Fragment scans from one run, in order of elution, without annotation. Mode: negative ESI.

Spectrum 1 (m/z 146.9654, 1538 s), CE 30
#m/z;Int.
53.7323;0.072
56.8875;0.066
60.3661;0.079
61.5090;0.085
61.9882;1.000
68.9960;0.160
73.6858;0.085
96.4444;0.072
142.5283;0.081

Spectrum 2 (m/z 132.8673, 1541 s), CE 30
#m/z;Int.
56.8687;0.034
57.3177;0.035
63.8478;0.036
75.1712;0.036
94.4241;0.035
124.4453;0.037
130.2453;0.039
130.4317;0.042
132.8670;1.000

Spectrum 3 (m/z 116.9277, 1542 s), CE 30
#m/z;Int.
78.1567;0.032
78.2251;0.037
87.8154;0.032
99.9257;0.239
100.7159;0.035
116.9279;1.000

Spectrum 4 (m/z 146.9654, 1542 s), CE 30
#m/z;Int.
61.9881;1.000
68.9958;0.129
102.9487;0.207
121.9596;0.074

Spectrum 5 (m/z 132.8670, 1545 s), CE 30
#m/z;Int.
60.0227;0.035
72.7951;0.037
79.2646;0.043
82.7149;0.039
89.1877;0.036
132.8673;1.000

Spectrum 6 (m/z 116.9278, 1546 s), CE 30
#m/z;Int.
68.1455;0.030
88.2894;0.033
99.9254;0.253
116.9277;1.000

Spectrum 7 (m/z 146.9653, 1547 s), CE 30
#m/z;Int.
61.9882;1.000
68.9959;0.102
87.9257;0.092
102.9484;0.176

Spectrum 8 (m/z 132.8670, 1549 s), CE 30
#m/z;Int.
121.0277;0.037
124.6625;0.046
132.8670;1.000

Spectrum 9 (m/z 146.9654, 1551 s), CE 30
#m/z;Int.
61.9882;1.000
102.9481;0.084
126.8744;0.089
138.8398;0.087

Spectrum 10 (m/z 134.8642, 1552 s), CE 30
#m/z;Int.
51.3783;0.035
60.2756;0.044
67.4763;0.041
86.7497;0.040
134.8649;1.000

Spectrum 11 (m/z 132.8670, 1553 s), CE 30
#m/z;Int.
70.8927;0.045
84.0440;0.044
130.9102;0.042
132.8673;1.000

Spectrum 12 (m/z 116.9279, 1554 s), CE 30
#m/z;Int.
50.0030;0.034
59.1310;0.030
62.4890;0.037
67.2177;0.036
80.7697;0.034
84.3650;0.033
99.9259;0.261
116.9278;1.000

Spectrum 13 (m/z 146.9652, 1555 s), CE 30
#m/z;Int.
58.9588;0.085
61.9881;1.000
68.9957;0.126

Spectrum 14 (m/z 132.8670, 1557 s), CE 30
#m/z;Int.
51.1705;0.040
52.8861;0.044
57.4013;0.041
82.3498;0.043
109.9331;0.046
132.8672;1.000

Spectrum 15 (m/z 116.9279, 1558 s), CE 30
#m/z;Int.
56.0942;0.028
62.4917;0.028
87.4273;0.029
90.5278;0.029
99.9255;0.238
116.9276;1.000

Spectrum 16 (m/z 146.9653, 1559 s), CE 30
#m/z;Int.
52.9398;0.093
61.9882;1.000
68.9958;0.164
102.9487;0.116

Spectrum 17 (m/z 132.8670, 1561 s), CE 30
#m/z;Int.
59.9545;0.048
66.9987;0.044
72.9926;0.043
132.8671;1.000

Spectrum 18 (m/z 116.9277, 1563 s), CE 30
#m/z;Int.
55.2364;0.035
60.3491;0.028
85.0444;0.027
99.9258;0.227
116.9278;1.000

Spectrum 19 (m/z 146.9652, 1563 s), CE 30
#m/z;Int.
58.9586;0.107
61.9881;1.000
68.9956;0.176
101.9991;0.086
110.9296;0.098

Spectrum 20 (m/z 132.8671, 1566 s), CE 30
#m/z;Int.
60.7237;0.048
80.1393;0.048
90.3067;0.048
99.4768;0.045
105.6899;0.045
112.7098;0.037
132.8672;1.000

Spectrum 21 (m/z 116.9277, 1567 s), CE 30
#m/z;Int.
53.6196;0.034
56.1756;0.033
63.5489;0.034
99.9255;0.250
106.1885;0.032
116.9278;1.000

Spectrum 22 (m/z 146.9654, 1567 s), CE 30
#m/z;Int.
61.9883;1.000
68.9958;0.131
86.9647;0.080
87.8984;0.076
109.1110;0.101

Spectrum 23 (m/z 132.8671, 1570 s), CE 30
#m/z;Int.
70.1523;0.043
132.8673;1.000

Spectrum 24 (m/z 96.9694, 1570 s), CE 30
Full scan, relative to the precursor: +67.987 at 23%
#m/z;Int.
54.7720;0.014
78.9591;1.000
96.9697;0.076

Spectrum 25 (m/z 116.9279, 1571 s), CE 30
#m/z;Int.
99.9259;0.218
116.9278;1.000

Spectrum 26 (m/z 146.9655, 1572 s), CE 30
#m/z;Int.
61.9882;1.000
68.9956;0.146
80.1236;0.078
80.8069;0.101

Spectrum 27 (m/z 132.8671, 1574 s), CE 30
#m/z;Int.
63.3105;0.046
66.6596;0.043
67.7044;0.044
72.1351;0.044
132.8670;1.000

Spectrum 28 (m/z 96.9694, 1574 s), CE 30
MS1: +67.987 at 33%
#m/z;Int.
77.0630;0.015
78.9589;1.000
96.9695;0.069

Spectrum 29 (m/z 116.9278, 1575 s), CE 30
#m/z;Int.
82.0179;0.033
86.0882;0.032
99.9257;0.285
116.9277;1.000

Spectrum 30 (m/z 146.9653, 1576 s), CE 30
#m/z;Int.
61.9882;1.000
68.9957;0.105
76.0423;0.081

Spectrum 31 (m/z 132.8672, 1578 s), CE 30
#m/z;Int.
67.7654;0.043
132.8671;1.000

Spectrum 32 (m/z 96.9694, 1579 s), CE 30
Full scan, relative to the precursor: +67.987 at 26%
#m/z;Int.
78.9590;1.000
96.9695;0.124

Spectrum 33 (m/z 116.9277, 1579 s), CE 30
#m/z;Int.
99.9260;0.309
116.9279;1.000

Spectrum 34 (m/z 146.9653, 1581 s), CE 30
#m/z;Int.
61.9881;1.000
68.9957;0.142
76.9860;0.093

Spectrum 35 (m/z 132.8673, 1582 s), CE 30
#m/z;Int.
50.1831;0.037
62.4773;0.048
75.5133;0.050
76.3259;0.041
89.7968;0.043
93.4347;0.050
108.2144;0.050
132.8671;1.000

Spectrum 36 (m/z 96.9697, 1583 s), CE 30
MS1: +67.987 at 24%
#m/z;Int.
54.2817;0.014
60.8723;0.017
78.9591;1.000
96.9695;0.101

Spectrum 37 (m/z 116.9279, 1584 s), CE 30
#m/z;Int.
72.1048;0.032
99.9256;0.256
105.8968;0.031
116.9277;1.000

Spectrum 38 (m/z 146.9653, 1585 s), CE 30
#m/z;Int.
61.9882;1.000
68.9958;0.170
118.8903;0.087

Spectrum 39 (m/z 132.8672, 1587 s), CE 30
#m/z;Int.
51.8360;0.045
53.6381;0.042
59.3823;0.043
74.9708;0.052
76.0075;0.040
106.8002;0.044
108.4594;0.040
132.8671;1.000

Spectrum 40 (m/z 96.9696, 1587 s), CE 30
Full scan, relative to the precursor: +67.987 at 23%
#m/z;Int.
65.9711;0.017
78.9590;1.000
96.9695;0.080

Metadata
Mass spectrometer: Thermo Q Exactive HF hybrid Orbitrap
Study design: HEK293T cells transfected with GFP or SCCPDH-Myc were treated with DMSO or the CF corrector VX-445 to probe the off-target SCCPDH. Untargeted metabolomics tests whether SCCPDH overexpression alters amino acid metabolism and whether VX-445 gives opposite changes.
Run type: pooled QC
Sample: material: HEK cells; chromatography: HILIC; XBridge BEH Amide (100 x 2.1mm,2.5um)
Data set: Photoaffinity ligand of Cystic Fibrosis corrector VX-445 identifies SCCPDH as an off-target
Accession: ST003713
